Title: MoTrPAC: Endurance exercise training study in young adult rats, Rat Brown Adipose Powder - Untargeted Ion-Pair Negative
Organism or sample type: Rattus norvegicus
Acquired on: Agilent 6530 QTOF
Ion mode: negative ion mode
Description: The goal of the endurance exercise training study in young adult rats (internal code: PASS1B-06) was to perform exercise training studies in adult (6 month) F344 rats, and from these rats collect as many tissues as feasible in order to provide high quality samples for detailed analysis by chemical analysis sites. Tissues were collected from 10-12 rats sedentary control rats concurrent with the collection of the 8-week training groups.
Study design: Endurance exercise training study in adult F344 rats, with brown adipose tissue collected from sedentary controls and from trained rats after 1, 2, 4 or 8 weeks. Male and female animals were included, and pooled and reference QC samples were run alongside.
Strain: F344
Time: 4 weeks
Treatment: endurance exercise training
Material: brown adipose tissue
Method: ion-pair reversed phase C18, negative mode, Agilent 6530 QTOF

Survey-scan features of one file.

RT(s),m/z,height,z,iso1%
274,456.997,2.7e3,-,-
274,416.979,2.5e3,-,-
274,394.962,2.5e3,1,38
274,611.932,2.3e3,-,-
275,392.965,4.9e3,-,-
275,232.869,4.5e3,-,-
275,455.995,3.0e3,-,-
275,423.000,3.0e3,-,-
275,598.957,2.7e3,-,-
275,523.908,2.5e3,-,-
275,318.976,2.2e3,-,-
276,299.006,7.2e3,-,-
276,374.993,4.4e3,-,-
276,480.986,3.6e3,-,-
276,531.919,2.7e3,-,-
276,498.983,2.7e3,-,-
276,574.947,2.5e3,-,-
280,117.929,3.5e3,-,-
280,480.050,2.7e3,-,-
281,422.037,5.4e3,1,30
281,173.962,4.4e3,-,-
281,419.029,4.3e3,1,29
281,394.946,3.8e3,1,32
281,280.013,3.2e3,-,-
281,342.030,3.0e3,-,-
281,482.995,2.5e3,-,-
281,552.978,2.3e3,-,-
282,322.061,1.3e4,1,13
282,246.075,1.1e4,-,-
282,351.133,9.7e3,1,23
282,442.083,9.4e3,1,32
282,337.026,8.6e3,1,32
282,404.064,6.8e3,1,23
282,340.034,5.9e3,-,-
282,427.119,5.8e3,1,25
282,337.927,4.9e3,-,-
282,509.122,4.8e3,1,32
282,500.003,4.5e3,-,-
282,445.092,4.1e3,1,38
282,527.095,3.5e3,-,-
282,372.993,3.4e3,-,-
282,360.163,3.1e3,-,-
282,580.024,3.1e3,-,-
282,532.177,3.1e3,-,-
282,451.112,3.0e3,-,-
282,433.136,2.8e3,-,-
282,334.920,2.8e3,-,-
282,173.102,2.7e3,-,-
282,124.008,2.7e3,-,-
282,524.086,2.5e3,-,-
282,199.851,2.4e3,-,-
282,328.079,2.3e3,-,-
282,582.013,2.3e3,-,-
282,346.056,2.3e3,-,-
282,470.976,2.3e3,-,-
283,504.040,4.0e3,1,34
283,501.025,3.6e3,-,-
283,498.021,3.1e3,-,-
283,103.921,2.9e3,-,-
283,486.066,2.8e3,-,-
283,476.961,2.7e3,-,-
283,454.998,2.4e3,-,-
283,609.098,2.3e3,-,-
283,377.939,2.3e3,-,-
283,540.006,2.2e3,-,-
284,379.975,2.4e3,-,-
288,955.971,6.9e3,-,-
288,982.996,6.7e3,-,-
288,1062.018,6.6e3,-,-
288,232.870,3.2e3,-,-
293,318.976,2.3e3,-,-
293,207.967,2.2e3,-,-
295,606.038,4.8e3,-,-
295,410.940,3.2e3,-,-
295,492.947,2.8e3,-,-
296,383.114,7.0e3,1,26
297,569.103,1.1e4,1,24
297,997.189,3.4e3,1,32
297,449.918,3.0e3,-,-
297,660.054,2.9e3,1,40
297,533.106,2.3e3,-,-
298,365.919,9.8e3,1,20
298,975.206,6.7e3,1,34
298,645.089,6.2e3,1,21
298,368.924,2.7e3,-,-
298,605.909,2.3e3,-,-
298,657.946,2.3e3,1,63
298,625.879,2.3e3,-,-
299,447.922,5.6e3,-,-
299,429.949,4.8e3,-,-
299,603.040,3.4e3,-,-
299,627.017,3.3e3,1,38
299,491.965,2.7e3,-,-
303,529.925,5.1e3,1,36
303,118.925,4.2e3,-,-
304,289.883,2.8e3,-,-
307,494.937,2.3e3,-,-
308,517.141,3.3e3,-,-
309,499.975,2.3e3,-,-
310,525.006,4.5e3,-,-
310,526.008,2.5e3,1,52
310,545.029,2.2e3,-,-
311,463.024,3.7e3,-,-
312,447.061,6.6e3,1,40
312,573.966,2.2e3,-,-
313,412.934,2.8e3,-,-
317,267.935,6.6e3,-,-
317,891.114,5.3e3,1,41
317,251.975,3.9e3,-,-
317,557.985,3.5e3,-,-
317,415.980,2.8e3,-,-
317,593.946,2.5e3,-,-
317,400.980,2.3e3,-,-
318,544.979,7.9e3,1,33
318,467.035,7.8e3,1,24
318,543.021,5.2e3,1,27
318,579.973,2.6e3,-,-
318,913.095,2.5e3,-,-
318,625.025,2.5e3,-,-
319,141.017,8.3e3,-,-
319,189.957,4.6e3,-,-
319,462.925,3.0e3,-,-
319,560.993,2.9e3,-,-
319,593.953,2.7e3,-,-
319,566.962,2.5e3,-,-
320,679.194,1.3e4,1,34
320,347.946,5.5e3,-,-
320,59.015,3.9e3,-,-
320,394.960,2.4e3,-,-
321,779.118,3.7e3,-,-
322,415.062,6.9e3,-,-
322,432.983,6.6e3,-,-
322,491.048,3.3e3,-,-
322,472.977,2.3e3,-,-
323,667.124,2.4e3,-,-
324,283.069,3.8e3,-,-
324,681.207,2.4e3,-,-
325,293.046,3.2e3,-,-
326,135.030,9.6e3,-,-
326,195.052,5.0e3,-,-
326,293.018,3.5e3,-,-
326,411.968,2.8e3,-,-
326,331.981,2.4e3,-,-
327,241.013,5.8e3,-,-
327,375.022,4.2e3,-,-
327,353.963,2.8e3,-,-
327,250.973,2.8e3,-,-
327,326.986,2.4e3,-,-
328,247.964,3.7e3,-,-
329,413.984,2.2e3,-,-
330,159.940,2.7e3,-,-
331,841.248,9.6e3,1,28
331,504.936,3.3e3,1,48
331,263.994,3.1e3,-,-
331,292.992,2.8e3,-,-
332,422.932,5.5e3,-,-
332,453.010,5.3e3,-,-
332,437.044,3.2e3,-,-
332,461.987,3.1e3,-,-
332,370.968,3.0e3,-,-
332,549.976,2.7e3,-,-
332,561.931,2.5e3,-,-
332,503.945,2.4e3,-,-
333,385.971,8.9e3,-,-
333,371.008,7.7e3,-,-
333,431.030,7.1e3,-,-
333,645.053,7.0e3,1,32
333,403.982,6.8e3,-,-
333,390.975,6.7e3,1,20
333,467.974,6.5e3,1,43
333,386.979,5.7e3,-,-
333,865.093,5.4e3,-,-
333,859.078,4.6e3,-,-
333,603.004,4.4e3,-,-
333,1139.138,4.4e3,-,-
333,874.041,4.4e3,-,-
333,651.069,3.6e3,-,-
333,543.960,3.4e3,1,57
333,345.962,3.3e3,-,-
333,624.985,3.1e3,-,-
333,1115.293,3.1e3,-,-
333,407.954,2.6e3,-,-
333,421.939,2.6e3,-,-
333,896.023,2.6e3,-,-
333,417.996,2.5e3,-,-
333,667.038,2.4e3,-,-
333,1155.104,2.3e3,-,-
334,249.979,9.2e3,-,-
334,102.976,5.3e3,-,-
334,621.977,5.3e3,1,51
334,668.992,3.9e3,-,-
334,412.956,3.7e3,-,-
334,405.975,3.3e3,-,-
334,214.989,3.0e3,-,-
335,465.065,3.2e3,-,-
335,560.178,2.4e3,-,-
336,517.975,4.7e3,-,-
336,232.976,4.6e3,-,-
336,362.292,3.1e3,-,-
336,558.163,3.0e3,-,-
